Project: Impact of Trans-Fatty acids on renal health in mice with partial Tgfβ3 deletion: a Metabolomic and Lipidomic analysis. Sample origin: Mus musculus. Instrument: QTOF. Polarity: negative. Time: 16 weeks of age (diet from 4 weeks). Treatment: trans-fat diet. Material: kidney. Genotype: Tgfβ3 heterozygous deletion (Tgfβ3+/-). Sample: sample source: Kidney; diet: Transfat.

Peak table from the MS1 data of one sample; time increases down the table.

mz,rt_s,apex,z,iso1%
176.957,26,8.4e2,-,-
327.185,26,8.3e2,-,-
165.939,36,1.3e3,-,-
154.991,36,1.3e3,-,-
208.917,36,9.7e2,-,-
236.968,36,8.4e2,-,-
152.896,37,2.9e3,-,-
144.944,37,2.8e3,-,-
130.889,37,2.5e3,-,-
70.999,37,2.4e3,-,-
90.905,37,1.9e3,-,-
163.925,37,1.8e3,-,-
306.909,37,1.8e3,-,-
437.814,37,1.6e3,-,-
150.916,37,1.5e3,-,-
319.890,37,1.3e3,-,-
275.905,37,1.2e3,-,-
278.909,37,1.0e3,-,-
132.905,37,1.0e3,-,-
99.946,37,9.8e2,-,-
86.954,37,9.2e2,-,-
338.869,38,2.8e3,-,-
249.979,38,2.2e3,-,-
413.004,38,2.1e3,-,-
94.917,38,2.1e3,-,-
680.059,38,1.7e3,1,68
305.861,38,1.7e3,-,-
57.951,38,1.4e3,-,-
369.013,38,1.3e3,-,-
521.774,38,1.1e3,-,-
57.962,38,1.1e3,-,-
117.936,38,1.1e3,-,-
489.825,38,9.1e2,-,-
221.947,39,3.0e3,-,-
104.929,39,2.8e3,-,-
444.019,39,1.5e3,-,-
375.844,39,1.5e3,-,-
456.006,39,1.4e3,-,-
395.982,39,1.2e3,-,-
260.918,39,1.1e3,-,-
666.008,39,1.0e3,-,-
530.026,39,9.6e2,-,-
487.021,39,9.2e2,-,-
131.951,39,8.4e2,-,-
258.916,40,2.8e3,-,-
297.900,40,1.6e3,-,-
181.977,40,1.4e3,-,-
145.098,41,2.6e3,-,-
154.012,42,2.3e3,-,-
394.055,42,1.3e3,-,-
95.935,43,2.9e3,-,-
150.042,43,2.8e3,-,-
241.960,43,2.4e3,-,-
71.014,43,2.1e3,-,-
190.009,43,1.6e3,-,-
120.012,43,1.3e3,-,-
95.014,43,1.3e3,-,-
252.992,43,1.2e3,-,-
94.981,44,3.0e3,-,-
430.045,44,2.5e3,-,-
250.994,44,2.4e3,-,-
133.015,44,2.4e3,-,-
79.958,44,2.2e3,-,-
175.025,44,2.2e3,-,-
208.985,44,2.2e3,-,-
190.944,44,2.1e3,-,-
115.004,44,2.1e3,-,-
269.838,44,2.0e3,-,-
369.925,44,2.0e3,-,-
178.018,44,1.6e3,-,-
126.904,44,1.6e3,-,-
356.008,44,1.5e3,-,-
124.991,44,1.5e3,-,-
307.917,44,1.4e3,-,-
243.957,44,1.3e3,-,-
325.107,44,1.1e3,-,-
129.019,44,9.9e2,-,-
97.030,44,9.1e2,-,-
144.872,45,2.8e3,-,-
146.082,45,2.3e3,-,-
185.994,45,2.1e3,-,-
110.900,45,1.9e3,-,-
485.086,45,1.9e3,-,-
507.069,45,1.8e3,-,-
484.044,45,1.2e3,-,-
300.039,45,1.1e3,-,-
255.902,45,1.0e3,-,-
205.840,46,3.1e3,-,-
223.848,46,2.9e3,-,-
212.003,46,2.5e3,-,-
108.902,46,2.0e3,-,-
145.863,46,1.9e3,-,-
420.034,46,1.7e3,-,-
439.070,46,1.6e3,-,-
347.993,46,1.2e3,-,-
290.906,46,1.2e3,-,-
324.094,46,1.2e3,-,-
172.867,46,9.8e2,-,-
217.884,47,2.7e3,-,-
183.879,47,2.5e3,-,-
151.896,47,2.4e3,-,-
549.176,47,2.3e3,-,-
146.983,47,2.3e3,-,-
332.018,47,2.2e3,-,-
142.876,47,2.2e3,-,-
202.861,47,2.1e3,-,-
403.149,47,2.0e3,-,-
156.893,47,2.0e3,-,-
167.875,47,2.0e3,-,-
385.139,47,1.9e3,-,-
471.154,47,1.6e3,-,-
344.112,47,1.5e3,-,-
169.873,47,1.5e3,-,-
236.022,47,1.4e3,-,-
120.898,47,1.2e3,-,-
158.890,47,1.1e3,-,-
191.861,47,1.1e3,-,-
450.141,47,1.1e3,-,-
219.929,47,9.8e2,-,-
399.901,47,9.3e2,-,-
309.887,48,2.8e3,-,-
202.877,48,2.2e3,-,-
275.908,48,2.1e3,-,-
242.983,48,1.8e3,-,-
118.900,48,1.6e3,-,-
570.174,48,1.6e3,-,-
125.098,48,1.6e3,-,-
114.026,48,1.5e3,-,-
389.129,48,1.4e3,-,-
217.054,48,1.4e3,-,-
150.907,48,1.3e3,-,-
243.898,48,1.3e3,-,-
225.055,48,1.2e3,-,-
437.947,48,1.2e3,-,-
512.269,48,1.2e3,-,-
198.888,48,1.1e3,-,-
107.050,48,1.1e3,-,-
617.174,48,1.1e3,-,-
257.936,48,9.6e2,-,-
171.103,49,2.9e3,-,-
180.917,49,2.4e3,-,-
530.141,49,2.4e3,-,-
186.044,49,2.4e3,-,-
274.918,49,2.0e3,-,-
122.876,49,1.8e3,-,-
133.905,49,1.5e3,-,-
439.943,49,1.5e3,-,-
354.065,49,1.4e3,-,-
1010.026,49,1.4e3,-,-
148.981,49,1.2e3,-,-
171.946,49,1.2e3,-,-
585.981,49,1.2e3,-,-
362.937,49,8.5e2,-,-
132.867,50,3.0e3,-,-
277.123,50,2.2e3,-,-
157.012,50,2.1e3,-,-
559.205,50,1.9e3,-,-
201.039,50,1.7e3,-,-
182.059,50,1.7e3,-,-
241.053,50,1.3e3,-,-
415.229,50,1.2e3,-,-
201.113,50,1.2e3,-,-
236.096,50,1.1e3,-,-
269.133,50,1.1e3,-,-
781.953,50,1.0e3,-,-
144.992,50,9.7e2,-,-
207.068,50,9.3e2,-,-
268.979,50,9.2e2,-,-
223.098,50,8.6e2,-,-
333.075,51,2.9e3,-,-
382.001,51,2.4e3,1,40
126.936,51,2.1e3,-,-
144.959,51,2.0e3,-,-
213.016,51,1.9e3,-,-
225.020,51,1.8e3,-,-
228.987,51,1.6e3,-,-
356.102,51,1.4e3,-,-
353.050,51,1.3e3,-,-
136.863,51,1.3e3,-,-
166.921,51,1.2e3,-,-
135.004,51,1.2e3,-,-
68.996,51,1.1e3,-,-
255.066,51,9.8e2,-,-
197.990,51,9.8e2,-,-
544.967,51,9.6e2,-,-
569.333,51,9.1e2,-,-
371.957,51,8.8e2,-,-
176.980,52,1.6e3,-,-
227.072,52,1.5e3,-,-
342.004,52,1.5e3,-,-
165.979,52,1.5e3,-,-
188.949,52,1.3e3,-,-
281.141,52,1.3e3,-,-
299.028,52,1.2e3,-,-
243.027,52,9.3e2,-,-
156.997,52,9.2e2,-,-
265.110,52,9.0e2,-,-
329.233,53,2.0e3,-,-
401.019,53,1.8e3,-,-
150.981,53,1.7e3,-,-
402.025,53,1.1e3,-,-
327.217,53,1.1e3,-,-
340.997,54,2.6e3,-,-
128.960,54,1.5e3,-,-
209.085,54,1.3e3,-,-
292.983,54,1.1e3,-,-
122.931,54,1.1e3,-,-
331.098,54,1.0e3,-,-
372.964,54,1.0e3,-,-
138.907,54,9.5e2,-,-
92.920,55,2.9e3,-,-
399.921,55,2.8e3,-,-
217.899,55,2.6e3,-,-
136.910,55,2.5e3,-,-
303.945,55,2.3e3,-,-
218.982,55,2.3e3,-,-
180.900,55,1.9e3,-,-
272.927,55,1.8e3,-,-
401.919,55,1.8e3,-,-
183.938,55,1.7e3,-,-
218.907,55,1.7e3,-,-
391.962,55,1.7e3,-,-
389.893,55,1.7e3,-,-
236.971,55,1.6e3,-,-
228.936,55,1.6e3,-,-
274.991,55,1.3e3,-,-
385.942,55,1.2e3,-,-
94.918,55,1.2e3,-,-
234.976,55,1.1e3,-,-
293.917,55,9.1e2,-,-
229.926,55,9.0e2,-,-
152.979,56,2.6e3,-,-
227.928,56,2.3e3,-,-
260.976,56,2.3e3,-,-
184.950,56,2.0e3,-,-
90.905,56,1.9e3,-,-
102.934,56,1.4e3,-,-
244.976,56,1.4e3,-,-
393.957,56,1.2e3,-,-
92.902,56,1.0e3,-,-
186.934,56,9.5e2,-,-
267.968,58,1.3e3,-,-
151.891,58,8.9e2,-,-
255.105,59,1.6e3,-,-
108.989,61,2.1e3,-,-
235.926,61,1.8e3,-,-
498.288,61,1.1e3,-,-
558.120,62,1.9e3,-,-
166.995,62,1.4e3,-,-
459.203,62,1.2e3,-,-
343.249,62,1.2e3,-,-
143.899,62,8.5e2,-,-
221.155,63,2.0e3,-,-
295.993,63,1.8e3,-,-
236.105,63,1.8e3,-,-
294.181,63,1.4e3,-,-
262.860,63,1.2e3,-,-
425.063,63,1.1e3,-,-
195.139,63,9.5e2,-,-
303.030,64,2.0e3,1,24
151.890,64,1.2e3,-,-
183.923,64,8.7e2,-,-
466.035,64,8.6e2,-,-
459.005,65,2.6e3,-,-
90.998,65,2.1e3,-,-
211.021,65,2.0e3,-,-
123.005,65,1.3e3,-,-
340.990,65,1.1e3,-,-
386.984,65,1.0e3,-,-
176.954,65,9.2e2,-,-
404.049,65,8.7e2,-,-
368.006,66,1.0e3,-,-
204.981,67,1.3e3,-,-
129.880,68,1.1e3,-,-
393.114,68,9.2e2,-,-
257.008,68,8.5e2,-,-
194.923,68,8.3e2,-,-
229.011,69,1.7e3,-,-
218.868,69,1.2e3,-,-
258.916,69,8.5e2,-,-
460.003,70,1.9e3,-,-
248.964,70,9.7e2,-,-
221.976,70,8.4e2,-,-
58.959,71,2.3e3,-,-
309.206,71,1.5e3,-,-
387.287,72,2.7e3,1,19
230.956,72,1.2e3,-,-
253.921,72,9.8e2,-,-
456.009,72,8.8e2,-,-
131.897,72,8.5e2,-,-
283.138,73,2.6e3,-,-
225.917,73,1.4e3,-,-
307.856,74,2.0e3,-,-
313.238,75,1.2e3,-,-
121.029,77,1.4e3,-,-
403.048,78,2.3e3,-,-
239.905,78,1.3e3,-,-
225.004,78,1.0e3,-,-
119.010,78,9.1e2,-,-
200.994,78,8.8e2,-,-
413.003,79,1.3e3,-,-
315.255,80,2.3e3,-,-
293.987,80,2.1e3,-,-
138.945,80,9.4e2,-,-
357.027,82,1.8e3,-,-
154.991,82,1.3e3,-,-
335.223,82,1.1e3,-,-
385.223,82,9.5e2,-,-
262.911,82,9.4e2,-,-
285.039,83,1.1e3,-,-
310.968,84,1.3e3,-,-
338.875,84,1.2e3,-,-
420.845,85,8.8e2,-,-
333.136,86,3.0e3,-,-
331.028,86,1.5e3,-,-
1186.149,86,1.3e3,1,43
152.897,86,1.3e3,-,-
350.126,86,1.2e3,-,-
269.213,86,1.0e3,-,-
95.952,86,8.7e2,-,-
265.972,87,2.0e3,-,-
236.952,89,1.5e3,-,-
429.048,90,2.7e3,-,-
147.965,91,2.1e3,-,-
311.962,91,9.7e2,-,-
120.939,91,9.5e2,-,-
365.140,91,8.5e2,-,-
313.172,92,1.0e3,-,-
181.926,93,1.8e3,-,-
330.031,94,2.3e3,-,-
217.861,94,1.4e3,-,-
313.168,95,1.0e3,-,-
293.211,96,1.8e3,-,-
377.161,97,2.0e3,-,-
415.319,97,1.1e3,-,-
271.228,97,1.1e3,-,-
394.153,98,8.6e2,-,-
485.140,99,2.0e3,1,42
219.968,99,1.9e3,-,-
352.860,99,1.8e3,-,-
221.971,99,1.2e3,-,-
248.582,99,9.9e2,-,-
465.921,99,9.1e2,-,-
262.859,99,8.9e2,-,-
279.164,100,2.5e3,-,-
255.234,100,1.8e3,-,-
664.065,100,1.5e3,1,46
492.355,100,1.4e3,-,-
440.151,100,8.6e2,-,-
250.145,100,8.5e2,-,-
221.155,101,1.7e3,-,-
323.169,101,1.4e3,-,-
181.064,101,1.2e3,-,-
292.985,101,9.6e2,-,-
356.030,102,2.8e3,-,-
421.188,103,1.3e3,-,-
310.965,104,1.5e3,-,-
173.871,104,1.3e3,-,-
152.995,104,8.7e2,-,-
319.228,105,1.7e3,-,-
146.956,105,1.5e3,-,-
248.081,106,2.4e3,-,-
340.985,106,1.0e3,-,-
529.306,108,2.9e3,1,25
184.016,108,8.9e2,-,-
573.332,109,1.5e3,-,-
256.953,109,1.4e3,-,-
617.358,109,9.6e2,-,-
209.929,109,9.1e2,-,-
197.028,110,1.8e3,-,-
239.904,110,1.3e3,-,-
442.166,110,8.9e2,-,-
402.976,111,8.9e2,-,-
142.897,112,9.7e2,-,-
296.992,113,9.6e2,-,-
281.248,113,9.0e2,-,-
477.067,114,1.5e3,-,-
151.923,114,1.4e3,-,-
102.934,115,1.2e3,-,-
236.951,116,1.2e3,-,-
399.219,116,9.0e2,-,-
459.276,117,1.7e3,-,-
176.953,117,9.2e2,-,-
361.167,119,1.6e3,-,-
184.003,119,1.1e3,-,-
337.184,119,8.5e2,-,-
255.943,120,1.1e3,-,-
619.289,120,9.9e2,-,-
421.227,121,3.1e3,1,23
151.894,121,1.0e3,-,-
291.200,122,3.0e3,1,16
68.996,123,8.5e2,-,-
450.263,124,2.2e3,1,28
221.975,125,8.6e2,-,-
555.273,126,2.4e3,1,33
502.133,127,1.0e3,-,-
531.274,128,1.3e3,-,-
352.867,128,1.2e3,-,-
327.233,129,2.3e3,-,-
352.853,129,1.4e3,-,-
